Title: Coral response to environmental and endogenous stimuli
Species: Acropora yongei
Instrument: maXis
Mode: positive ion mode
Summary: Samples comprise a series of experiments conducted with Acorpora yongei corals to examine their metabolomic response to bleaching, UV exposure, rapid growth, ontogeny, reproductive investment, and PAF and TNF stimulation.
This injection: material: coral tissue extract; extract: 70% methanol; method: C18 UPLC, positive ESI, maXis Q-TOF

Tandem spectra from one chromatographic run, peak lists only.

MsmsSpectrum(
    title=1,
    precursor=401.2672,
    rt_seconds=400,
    ions=[(341.1795, 1.00), (359.1905, 0.43), (342.1804, 0.41), (401.2705, 0.31), (229.1576, 0.22), (293.1050, 0.21), (399.2403, 0.21), (365.2050, 0.21), (360.1887, 0.20), (377.1946, 0.19), (218.0616, 0.19), (122.9877, 0.19), (236.0899, 0.19), (265.0740, 0.19), (283.2586, 0.19), (216.0422, 0.18), (269.0359, 0.18), (142.1377, 0.18)]
)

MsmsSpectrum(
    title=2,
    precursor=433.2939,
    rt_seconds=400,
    ions=[(433.2908, 1.00), (315.1623, 0.33), (431.2350, 0.20), (235.0680, 0.13), (107.9697, 0.13), (147.1133, 0.12), (365.1995, 0.12), (201.0822, 0.12), (333.1888, 0.12), (342.1430, 0.11), (213.0892, 0.11), (293.1810, 0.11), (403.2443, 0.11), (147.1374, 0.11), (189.0182, 0.11), (345.1867, 0.11), (133.0970, 0.11), (293.1438, 0.11)]
)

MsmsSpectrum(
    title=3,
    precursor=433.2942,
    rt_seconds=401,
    ions=[(433.2932, 1.00), (291.1549, 0.12), (321.1635, 0.12), (431.2746, 0.11), (403.2825, 0.11), (184.0759, 0.10), (315.1610, 0.09), (333.1720, 0.08), (316.1619, 0.08), (365.2055, 0.07), (347.1668, 0.07), (180.9655, 0.06), (166.0222, 0.06), (190.1028, 0.06), (112.9916, 0.05), (147.0502, 0.05), (173.0682, 0.05), (221.1166, 0.05)]
)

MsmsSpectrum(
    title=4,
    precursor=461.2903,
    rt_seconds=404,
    ions=[(333.1652, 1.00), (334.1699, 0.54), (445.3886, 0.37), (376.0357, 0.35), (211.0852, 0.32), (215.1416, 0.30), (337.2638, 0.30), (425.2721, 0.27), (337.1322, 0.27), (403.2684, 0.26), (335.0963, 0.25), (193.0197, 0.25), (286.0985, 0.25), (177.0851, 0.24), (184.0700, 0.24), (201.0845, 0.24), (281.1383, 0.24), (329.2083, 0.24)]
)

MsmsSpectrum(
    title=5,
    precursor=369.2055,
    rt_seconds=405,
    ions=[(128.0643, 1.00), (131.0854, 0.87), (146.0975, 0.76), (159.1174, 0.76), (341.1716, 0.74), (269.0683, 0.69), (133.0977, 0.67), (185.0878, 0.67), (211.1383, 0.65), (195.0798, 0.63), (135.1111, 0.62), (238.0491, 0.60), (94.0643, 0.58), (195.0256, 0.58), (105.0718, 0.58), (246.1587, 0.58), (95.0881, 0.57), (147.1168, 0.57)]
)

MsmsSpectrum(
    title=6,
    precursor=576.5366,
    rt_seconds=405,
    ions=[(270.3157, 1.00), (271.3179, 0.24), (184.0756, 0.11)]
)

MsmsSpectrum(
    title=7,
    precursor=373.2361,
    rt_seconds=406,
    ions=[(371.2781, 1.00), (147.1183, 0.61), (135.1136, 0.40), (131.0841, 0.36), (111.0432, 0.35), (105.0690, 0.33), (107.0848, 0.31), (153.0918, 0.31), (107.0474, 0.30), (161.0972, 0.29), (357.1706, 0.29), (121.1006, 0.28), (119.0830, 0.28), (174.1228, 0.28), (117.0671, 0.27), (125.0947, 0.27), (135.0786, 0.25), (91.0525, 0.23)]
)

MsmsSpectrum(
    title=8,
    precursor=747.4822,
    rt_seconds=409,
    ions=[(397.2339, 1.00), (373.2343, 0.50), (398.2359, 0.23), (399.2424, 0.13), (369.1984, 0.11), (374.2421, 0.07), (184.0729, 0.07), (370.2049, 0.06), (371.2180, 0.06), (477.2281, 0.06), (372.2129, 0.05), (744.4728, 0.05), (193.0889, 0.05), (402.2373, 0.05), (104.1066, 0.05), (135.0854, 0.05), (373.1446, 0.04), (414.1825, 0.04)]
)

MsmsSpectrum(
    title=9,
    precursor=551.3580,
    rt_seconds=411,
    ions=[(551.3550, 1.00), (184.0735, 0.61), (367.3192, 0.15), (342.3067, 0.14), (115.9684, 0.14), (462.2685, 0.12), (461.2592, 0.11), (185.0761, 0.09), (207.9942, 0.09), (101.0631, 0.07), (258.1185, 0.07), (270.2543, 0.06), (134.0259, 0.06), (364.2134, 0.06), (163.1449, 0.06), (210.0897, 0.06), (217.0903, 0.06), (341.3109, 0.06)]
)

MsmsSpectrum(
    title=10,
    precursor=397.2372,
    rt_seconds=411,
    ions=[(397.2368, 1.00), (219.1006, 0.46), (269.0753, 0.27), (254.2110, 0.20), (233.1259, 0.20), (98.9736, 0.19), (163.1479, 0.19), (125.0823, 0.18), (134.0654, 0.18), (135.0789, 0.18), (251.1614, 0.18), (136.0464, 0.18), (107.0879, 0.17), (145.0521, 0.17), (93.0673, 0.17), (104.1029, 0.17), (118.0007, 0.17), (195.0997, 0.17)]
)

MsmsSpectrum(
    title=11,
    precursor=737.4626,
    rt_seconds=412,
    ions=[(363.2158, 1.00), (397.2350, 0.97), (398.2375, 0.30), (364.2189, 0.26), (399.2508, 0.11), (374.2422, 0.08), (373.2345, 0.07), (400.2523, 0.06), (184.0741, 0.06), (385.2381, 0.04), (185.0765, 0.04), (365.2205, 0.03)]
)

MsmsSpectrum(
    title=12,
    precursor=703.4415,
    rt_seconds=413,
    ions=[(363.2153, 1.00), (364.2176, 0.23), (373.2339, 0.17), (184.0727, 0.11), (397.2367, 0.05), (365.2259, 0.05), (355.2251, 0.04), (133.1017, 0.03), (353.1265, 0.03), (163.1099, 0.03)]
)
